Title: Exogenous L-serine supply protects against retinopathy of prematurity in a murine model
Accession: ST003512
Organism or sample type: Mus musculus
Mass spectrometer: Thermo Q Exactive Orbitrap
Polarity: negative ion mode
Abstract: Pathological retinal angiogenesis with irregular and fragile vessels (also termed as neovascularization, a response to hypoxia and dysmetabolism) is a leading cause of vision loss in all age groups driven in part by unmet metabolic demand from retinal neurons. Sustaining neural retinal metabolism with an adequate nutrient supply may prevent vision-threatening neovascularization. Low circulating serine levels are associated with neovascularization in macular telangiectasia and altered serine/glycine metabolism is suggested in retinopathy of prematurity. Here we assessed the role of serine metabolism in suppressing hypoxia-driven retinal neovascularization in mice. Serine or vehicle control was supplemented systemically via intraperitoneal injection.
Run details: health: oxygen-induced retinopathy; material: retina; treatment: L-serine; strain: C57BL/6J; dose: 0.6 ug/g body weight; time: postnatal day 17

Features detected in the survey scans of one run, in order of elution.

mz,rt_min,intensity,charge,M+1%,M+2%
96.044,4.48,1.7e4,-,-,-
141.029,4.48,1.3e4,-,-,-
107.060,4.50,1.6e4,-,-,-
228.099,4.50,1.2e4,-,-,-
94.962,4.52,2.3e4,-,-,-
97.003,4.52,1.6e4,-,-,-
132.866,4.57,3.0e4,-,-,-
134.046,4.59,5.3e4,-,-,-
107.015,4.59,3.7e4,-,-,-
485.132,4.61,1.4e4,-,-,-
96.019,4.61,1.3e4,-,-,-
203.075,4.61,1.3e4,-,-,-
311.294,4.61,1.2e4,-,-,-
106.059,4.63,8.8e4,-,-,-
94.029,4.63,3.2e4,-,-,-
78.966,4.63,2.5e4,-,-,-
204.123,4.63,2.0e4,-,-,-
108.044,4.63,1.8e4,-,-,-
285.270,4.63,1.8e4,-,-,-
270.110,4.63,1.7e4,-,-,-
174.085,4.63,1.4e4,-,-,-
84.712,4.63,1.4e4,-,-,-
144.019,4.63,1.3e4,-,-,-
183.030,4.63,1.2e4,-,-,-
183.010,4.65,1.3e4,-,-,-
152.985,4.67,3.3e4,-,-,-
313.163,4.67,2.9e4,-,-,-
279.232,4.67,1.5e4,-,-,-
499.148,4.67,1.4e4,-,-,-
221.909,4.67,1.3e4,-,-,-
103.029,4.69,1.3e4,-,-,-
241.082,4.71,9.5e4,-,-,-
88.489,4.71,1.2e4,-,-,-
137.026,4.71,1.2e4,-,-,-
188.093,4.73,2.9e4,-,-,-
106.059,4.75,9.5e4,-,-,-
121.028,4.75,7.0e4,-,-,-
107.055,4.75,3.5e4,-,-,-
94.996,4.75,2.3e4,-,-,-
917.475,4.75,1.4e4,1,64,-
134.044,4.77,3.0e4,-,-,-
78.385,4.77,1.7e4,-,-,-
139.006,4.77,1.6e4,-,-,-
88.490,4.77,1.3e4,-,-,-
94.963,4.79,2.0e4,-,-,-
130.930,4.79,1.7e4,-,-,-
327.179,4.81,2.3e4,-,-,-
117.054,4.83,8.7e4,-,-,-
106.020,4.83,8.6e4,-,-,-
207.011,4.83,1.5e4,-,-,-
178.982,4.83,1.1e4,-,-,-
176.037,4.85,2.6e4,-,-,-
157.990,4.85,1.4e4,-,-,-
194.972,4.85,1.4e4,-,-,-
190.053,4.87,6.5e4,-,-,-
917.978,4.87,1.6e4,-,-,-
217.108,4.87,1.3e4,-,-,-
136.990,4.89,2.6e4,-,-,-
178.049,4.91,1.8e4,-,-,-
151.050,4.94,3.1e4,-,-,-
77.968,4.94,2.6e4,-,-,-
485.132,4.94,2.1e4,-,-,-
177.021,4.94,1.8e4,-,-,-
189.003,4.94,1.7e4,-,-,-
203.075,4.94,1.4e4,-,-,-
110.957,4.94,1.3e4,-,-,-
116.958,4.94,1.2e4,-,-,-
254.103,4.94,1.2e4,-,-,-
106.020,4.96,9.1e4,-,-,-
117.019,4.96,5.3e4,-,-,-
226.108,4.98,2.0e4,-,-,-
148.086,4.98,1.3e4,-,-,-
166.097,4.98,1.1e4,-,-,-
71.013,5.00,1.3e4,-,-,-
239.015,5.00,1.3e4,-,-,-
267.090,5.02,1.5e4,-,-,-
299.148,5.02,1.2e4,-,-,-
241.119,5.02,1.2e4,-,-,-
135.030,5.04,4.1e4,-,-,-
205.831,5.04,1.2e4,-,-,-
235.072,5.04,1.2e4,-,-,-
107.060,5.04,1.1e4,-,-,-
79.956,5.06,1.5e4,-,-,-
106.020,5.09,7.4e4,-,-,-
107.015,5.09,2.7e4,-,-,-
94.963,5.09,2.1e4,-,-,-
180.032,5.11,2.5e4,-,-,-
174.953,5.11,2.4e4,-,-,-
155.945,5.11,1.9e4,-,-,-
202.017,5.11,1.6e4,-,-,-
112.970,5.11,1.6e4,-,-,-
224.802,5.15,1.5e4,-,-,-
215.836,5.17,8.3e4,-,-,-
106.059,5.17,6.7e4,-,-,-
217.834,5.17,3.9e4,-,-,-
204.065,5.17,2.7e4,-,-,-
100.984,5.17,1.3e4,-,-,-
178.982,5.17,1.3e4,-,-,-
196.993,5.19,6.8e4,-,-,-
163.963,5.19,1.5e4,-,-,-
